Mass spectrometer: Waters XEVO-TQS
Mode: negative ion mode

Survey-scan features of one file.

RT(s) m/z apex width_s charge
71 172.809 1.0e6 29 -
71 116.583 8.2e5 14 -
71 96.858 7.4e5 12 -
73 283.011 2.4e6 14 -
73 311.504 1.9e6 35 -
73 194.581 1.5e6 35 -
75 282.755 2.1e6 12 -
75 338.717 8.4e5 22 -
75 218.786 4.7e5 14 -
77 95.193 2.3e6 77 -
77 195.029 1.3e6 27 -
77 191.187 1.1e6 33 -
77 219.042 8.0e5 18 -
80 168.454 2.2e6 12 -
80 60.738 1.7e6 14 -
80 60.802 1.4e6 18 -
80 324.630 7.5e5 49 -
82 194.837 1.2e6 51 -
82 96.794 7.9e5 12 -
82 608.195 7.6e5 18 -
86 94.489 1.2e6 39 -
86 117.223 9.5e5 18 -
86 297.034 8.5e5 45 -
88 61.251 1.2e6 16 -
88 283.587 9.7e5 35 -
90 194.965 1.4e6 10 -
90 190.675 9.5e5 37 -
90 179.276 9.4e5 33 -
92 339.037 1.4e6 37 -
94 96.858 1.5e6 16 -
94 195.157 1.1e6 39 -
94 225.125 9.2e5 16 -
96 339.229 2.4e6 8 -
96 311.440 2.1e6 29 -
96 255.541 1.5e6 33 -
96 256.502 1.1e6 27 -
96 229.672 1.1e6 18 -
98 325.463 2.7e6 12 -
98 228.455 2.1e6 22 -
98 229.800 1.7e6 20 -
98 228.583 1.4e6 10 -
98 229.928 1.4e6 39 -
98 338.909 7.9e5 31 -
98 233.258 6.1e5 14 -
100 228.263 6.7e6 16 -
100 310.928 2.4e6 14 -
100 148.154 2.0e6 31 -
100 228.519 1.5e6 18 -
100 229.160 1.0e6 14 -
100 229.096 1.0e6 33 -
102 227.495 3.8e6 16 -
102 227.431 3.6e6 12 -
102 147.642 2.9e6 20 -
102 147.706 2.8e6 27 -
102 148.090 2.5e6 24 -
102 147.834 2.5e6 16 -
102 147.578 2.2e6 14 -
102 147.770 2.2e6 18 -
102 147.898 2.0e6 37 -
102 147.962 1.9e6 22 -
102 228.391 1.8e6 29 -
102 147.450 1.8e6 8 -
102 283.395 1.8e6 37 -
102 229.544 1.2e6 20 -
102 325.591 1.1e6 22 -
102 230.184 9.6e5 33 -
102 297.098 8.2e5 29 -
104 227.815 8.9e6 16 -
104 227.943 8.7e6 18 -
104 228.071 8.3e6 14 -
104 227.879 8.2e6 14 -
104 227.687 7.6e6 27 -
104 228.199 7.2e6 16 -
104 228.007 6.7e6 18 -
104 227.751 6.6e6 20 -
104 227.623 6.2e6 27 -
104 227.559 5.4e6 22 -
104 325.079 3.5e6 18 -
104 228.327 3.4e6 33 -
104 311.312 1.9e6 20 -
104 148.026 1.8e6 45 -
104 230.056 1.6e6 31 -
104 228.839 1.5e6 24 -
104 148.218 1.4e6 37 -
104 148.346 1.3e6 20 -
104 229.864 1.2e6 29 -
106 311.120 2.4e6 18 -
106 230.120 1.3e6 18 -
106 126.765 1.2e6 8 -
106 163.011 1.1e6 10 -
106 228.967 9.2e5 27 -
108 311.248 2.1e6 18 -
108 148.282 1.8e6 35 -
108 297.354 1.6e6 33 -
108 312.849 8.0e5 29 -
108 97.242 7.8e5 12 -
110 60.674 2.3e6 27 -
110 229.288 8.0e5 27 -
112 60.994 2.0e6 16 -
112 194.901 1.3e6 37 -
112 117.223 9.4e5 12 -
112 833.414 9.2e5 24 -
114 169.351 1.6e6 20 -
114 213.087 1.6e6 22 -
114 207.324 1.3e6 18 -
114 313.105 9.3e5 27 -
116 339.165 1.4e6 71 -
116 339.229 1.2e6 14 -
116 212.639 1.2e6 65 -
118 206.812 2.3e6 12 -
118 283.075 2.1e6 63 -
118 207.132 1.9e6 22 -
118 339.421 1.7e6 18 -
118 219.170 1.3e6 14 -
118 206.555 9.3e5 14 -
120 311.056 2.6e6 27 -
120 207.004 2.5e6 14 -
120 311.376 1.9e6 61 -
120 206.748 1.9e6 16 -
120 339.485 1.7e6 22 -
120 206.940 1.7e6 12 -
120 206.684 1.5e6 14 -
120 206.619 1.4e6 20 -
120 61.058 1.4e6 47 -
120 282.755 1.2e6 37 -
120 207.196 1.1e6 12 -
120 195.157 1.0e6 20 -
122 168.646 3.0e6 27 -
122 207.068 2.4e6 10 -
122 325.527 1.7e6 24 -
122 254.773 1.6e6 61 -
122 147.514 1.6e6 37 -
122 339.357 8.8e5 14 -
122 96.794 8.5e5 16 -
124 168.710 3.6e6 35 -
124 254.709 1.8e6 57 -
124 282.883 1.7e6 35 -
124 162.627 8.5e5 16 -
126 311.184 1.8e6 118 -
126 326.871 1.0e6 18 -
128 213.151 2.1e6 35 -
128 233.194 1.4e6 22 -
128 126.701 1.1e6 84 -
131 169.094 3.9e6 24 -
131 60.930 1.8e6 16 -
131 212.895 1.5e6 31 -
131 213.023 1.4e6 29 -
131 62.339 1.1e6 57 -
131 228.903 1.0e6 16 -
131 126.893 1.0e6 45 -
135 168.454 2.4e6 41 -
135 135.667 9.5e5 20 -
137 255.157 2.6e6 20 -
137 169.222 2.4e6 35 -
137 169.287 2.0e6 43 -
137 259.959 6.3e5 20 -
139 360.486 7.5e6 16 -
139 360.294 7.3e6 12 -
139 360.358 7.2e6 12 -
139 360.422 6.8e6 10 -
139 168.518 2.4e6 51 -
139 393.012 1.3e6 18 -
139 208.156 9.4e5 12 -
141 514.467 7.5e6 12 -
141 514.403 5.0e6 12 -
141 168.902 3.6e6 22 -
141 94.489 1.1e6 20 -
141 212.703 1.0e6 33 -
141 135.987 7.8e5 22 -
141 135.923 6.9e5 29 -
143 96.794 1.9e6 14 -
143 213.087 1.2e6 16 -
143 195.093 1.1e6 39 -
143 339.549 9.3e5 24 -
145 60.738 2.2e6 35 -
145 135.859 1.2e6 16 -
145 296.906 1.2e6 8 -
145 135.731 7.0e5 31 -
147 126.445 1.2e6 18 -
147 126.765 1.1e6 31 -
147 112.868 1.1e6 16 -
147 311.504 7.8e5 20 -
149 255.477 2.0e6 67 -
149 213.023 1.8e6 16 -
149 218.850 1.5e6 43 -
149 213.215 1.3e6 24 -
149 213.279 1.3e6 35 -
149 297.098 1.2e6 16 -
149 742.828 8.9e5 16 -
151 147.322 3.0e6 14 -
151 212.831 1.0e6 31 -
153 296.777 1.1e6 29 -
155 254.901 1.7e6 20 -
155 218.914 1.3e6 43 -
155 135.795 1.2e6 39 -
155 162.755 1.1e6 16 -
157 61.122 2.1e6 18 -
157 60.866 1.3e6 33 -
157 339.357 1.3e6 16 -
157 219.042 1.2e6 75 -
